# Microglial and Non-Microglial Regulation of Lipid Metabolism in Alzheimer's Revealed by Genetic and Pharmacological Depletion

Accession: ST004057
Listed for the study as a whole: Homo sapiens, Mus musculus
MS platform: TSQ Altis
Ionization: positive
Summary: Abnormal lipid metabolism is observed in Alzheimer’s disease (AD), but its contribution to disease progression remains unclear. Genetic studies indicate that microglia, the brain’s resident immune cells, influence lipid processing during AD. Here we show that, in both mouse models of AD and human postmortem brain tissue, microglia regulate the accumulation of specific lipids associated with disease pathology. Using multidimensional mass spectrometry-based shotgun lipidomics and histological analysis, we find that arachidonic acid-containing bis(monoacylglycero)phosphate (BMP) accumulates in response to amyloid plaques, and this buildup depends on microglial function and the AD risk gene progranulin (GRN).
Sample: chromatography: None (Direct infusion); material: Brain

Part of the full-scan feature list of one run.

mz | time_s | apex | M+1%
992.1 | 3 | 2.9e5 | -
991.0 | 6 | 3.5e5 | -
904.8 | 7 | 3.5e5 | -
505.6 | 7 | 3.4e5 | -
955.0 | 8 | 2.2e5 | -
847.0 | 9 | 3.5e5 | -
890.8 | 9 | 3.4e5 | -
895.1 | 9 | 3.1e5 | -
826.8 | 10 | 2.9e5 | -
953.7 | 11 | 3.3e5 | -
998.9 | 11 | 3.1e5 | -
880.0 | 12 | 3.4e5 | -
507.5 | 12 | 3.4e5 | -
872.9 | 12 | 3.1e5 | -
993.2 | 12 | 3.0e5 | -
934.0 | 12 | 3.2e5 | -
987.0 | 13 | 3.2e5 | -
979.9 | 14 | 3.3e5 | -
976.9 | 14 | 3.2e5 | -
620.0 | 14 | 3.1e5 | -
882.9 | 15 | 3.1e5 | -
642.9 | 15 | 3.4e5 | -
656.6 | 15 | 3.0e5 | -
989.1 | 16 | 3.0e5 | -
808.1 | 17 | 3.4e5 | -
975.0 | 17 | 2.9e5 | -
994.1 | 19 | 3.5e5 | 100
988.3 | 19 | 3.0e5 | -
713.7 | 19 | 2.9e5 | -
980.3 | 19 | 3.0e5 | -
864.9 | 19 | 2.9e5 | -
811.0 | 20 | 2.8e5 | -
938.0 | 20 | 3.3e5 | -
994.5 | 21 | 3.5e5 | -
992.9 | 21 | 2.7e5 | -
974.2 | 22 | 3.4e5 | -
685.0 | 22 | 2.5e5 | -
743.3 | 22 | 3.5e5 | -
927.2 | 22 | 3.4e5 | -
898.8 | 23 | 3.5e5 | -
899.4 | 23 | 3.4e5 | -
993.4 | 23 | 3.4e5 | -
956.2 | 23 | 3.4e5 | -
690.8 | 23 | 3.0e5 | -
982.1 | 23 | 3.0e5 | -
998.0 | 24 | 3.3e5 | -
964.4 | 24 | 3.3e5 | -
994.1 | 24 | 3.2e5 | -
944.1 | 25 | 3.5e5 | -
963.9 | 25 | 3.4e5 | -
998.9 | 25 | 2.9e5 | -
992.5 | 26 | 3.5e5 | -
941.0 | 26 | 3.0e5 | -
942.4 | 26 | 3.4e5 | -
990.2 | 26 | 3.1e5 | -
887.2 | 27 | 3.3e5 | -
521.7 | 27 | 3.3e5 | -
976.1 | 27 | 3.0e5 | -
985.7 | 27 | 2.5e5 | -
955.9 | 28 | 2.9e5 | -
861.9 | 29 | 2.3e5 | -
984.7 | 30 | 3.1e5 | -
970.1 | 30 | 2.9e5 | -
881.9 | 30 | 2.3e5 | -
996.0 | 30 | 3.4e5 | -
992.1 | 30 | 3.0e5 | -
973.9 | 31 | 3.4e5 | 93
988.9 | 31 | 3.2e5 | -
995.3 | 31 | 2.9e5 | -
893.0 | 32 | 3.1e5 | -
503.9 | 33 | 3.2e5 | -
982.8 | 33 | 3.2e5 | -
993.0 | 34 | 3.3e5 | -
872.0 | 34 | 2.4e5 | -
887.8 | 34 | 3.1e5 | -
942.1 | 35 | 3.0e5 | -
966.0 | 35 | 2.9e5 | -
939.8 | 35 | 2.9e5 | -
917.0 | 36 | 3.0e5 | -
959.9 | 36 | 2.9e5 | -
950.1 | 36 | 2.8e5 | -
952.8 | 37 | 3.5e5 | 93
909.7 | 37 | 3.5e5 | -
970.4 | 37 | 3.1e5 | -
709.1 | 37 | 3.0e5 | -
908.8 | 37 | 2.7e5 | -
925.8 | 38 | 3.4e5 | -
933.2 | 38 | 3.5e5 | -
974.8 | 38 | 3.0e5 | -
659.8 | 38 | 2.9e5 | -
642.7 | 38 | 2.9e5 | -
730.9 | 39 | 3.5e5 | -
861.9 | 40 | 3.2e5 | -
972.5 | 40 | 3.1e5 | -
908.1 | 41 | 3.4e5 | -
785.9 | 41 | 3.0e5 | -
989.3 | 41 | 3.2e5 | -
967.8 | 42 | 3.5e5 | -
987.1 | 42 | 3.4e5 | 73
887.8 | 42 | 2.5e5 | -
981.7 | 42 | 3.5e5 | -
976.2 | 42 | 3.4e5 | -
877.9 | 42 | 3.3e5 | 88
981.2 | 43 | 3.4e5 | -
972.2 | 43 | 3.4e5 | -
732.0 | 43 | 3.4e5 | -
971.2 | 43 | 3.3e5 | -
673.9 | 43 | 2.5e5 | -
985.1 | 44 | 2.8e5 | -
925.9 | 44 | 2.9e5 | -
969.1 | 44 | 2.9e5 | 97
995.3 | 45 | 3.4e5 | -
905.9 | 45 | 2.8e5 | -
875.9 | 45 | 2.9e5 | -
924.9 | 46 | 3.2e5 | -
978.2 | 46 | 2.9e5 | -
986.0 | 46 | 2.8e5 | -
964.1 | 46 | 2.6e5 | -
982.7 | 46 | 3.0e5 | -
973.2 | 46 | 3.0e5 | -
867.1 | 47 | 3.1e5 | -
913.0 | 47 | 2.6e5 | -
971.9 | 48 | 3.3e5 | -
898.8 | 49 | 2.8e5 | -
732.0 | 49 | 2.8e5 | -
823.0 | 50 | 3.0e5 | -
912.2 | 52 | 2.2e5 | -
906.3 | 53 | 3.4e5 | -
963.5 | 53 | 3.4e5 | -
964.0 | 53 | 3.0e5 | -
893.0 | 53 | 3.3e5 | -
934.3 | 53 | 3.2e5 | -
993.1 | 54 | 3.5e5 | -
858.2 | 54 | 3.3e5 | -
972.7 | 56 | 3.3e5 | -
884.2 | 56 | 3.3e5 | -
866.0 | 56 | 3.1e5 | -
968.8 | 57 | 2.5e5 | -
871.9 | 57 | 3.5e5 | -
957.2 | 58 | 3.1e5 | 92
986.3 | 58 | 3.4e5 | -
994.1 | 58 | 3.3e5 | -
959.1 | 59 | 3.3e5 | -
933.2 | 59 | 3.3e5 | 93
975.7 | 59 | 3.2e5 | -
887.0 | 59 | 3.3e5 | -
979.1 | 59 | 3.0e5 | -
920.0 | 59 | 3.0e5 | -
927.0 | 59 | 2.8e5 | -
975.1 | 59 | 2.6e5 | -
895.7 | 60 | 3.3e5 | -
985.8 | 60 | 3.2e5 | -
686.1 | 60 | 2.8e5 | -
965.3 | 60 | 2.6e5 | -
608.7 | 60 | 3.4e5 | -
900.0 | 60 | 3.1e5 | -
743.9 | 60 | 2.7e5 | -
745.0 | 302 | 3.2e5 | -
969.2 | 303 | 2.4e5 | -
942.2 | 303 | 2.0e5 | -
715.0 | 303 | 2.4e5 | -
981.4 | 304 | 3.1e5 | -
963.6 | 304 | 2.7e5 | -
907.6 | 304 | 2.6e5 | -
687.9 | 305 | 2.8e5 | -
862.0 | 307 | 3.3e5 | -
914.1 | 307 | 2.9e5 | -
909.9 | 307 | 2.5e5 | -
707.2 | 307 | 2.9e5 | -
825.0 | 307 | 2.2e5 | -
961.2 | 308 | 3.4e5 | -
898.1 | 308 | 2.7e5 | -
935.0 | 308 | 2.6e5 | -
971.0 | 308 | 2.3e5 | -
943.0 | 309 | 3.4e5 | -
611.5 | 309 | 3.2e5 | -
909.1 | 309 | 3.1e5 | -
643.6 | 309 | 2.8e5 | -
601.9 | 310 | 2.6e5 | -
955.1 | 310 | 2.6e5 | -
900.8 | 310 | 2.6e5 | -
642.8 | 311 | 3.1e5 | -
907.9 | 311 | 2.3e5 | -
984.2 | 311 | 2.1e5 | -
955.8 | 311 | 1.9e5 | -
726.9 | 312 | 3.4e5 | -
659.1 | 312 | 2.9e5 | -
893.9 | 312 | 2.6e5 | -
998.9 | 312 | 2.5e5 | -
744.0 | 312 | 2.3e5 | -
657.9 | 313 | 3.3e5 | -
763.0 | 313 | 3.2e5 | -
969.4 | 313 | 2.7e5 | -
891.9 | 313 | 2.0e5 | -
612.2 | 314 | 3.1e5 | -
623.8 | 314 | 3.0e5 | -
656.9 | 314 | 3.0e5 | -
873.1 | 314 | 2.9e5 | -
829.2 | 315 | 3.5e5 | -
904.3 | 315 | 3.2e5 | -
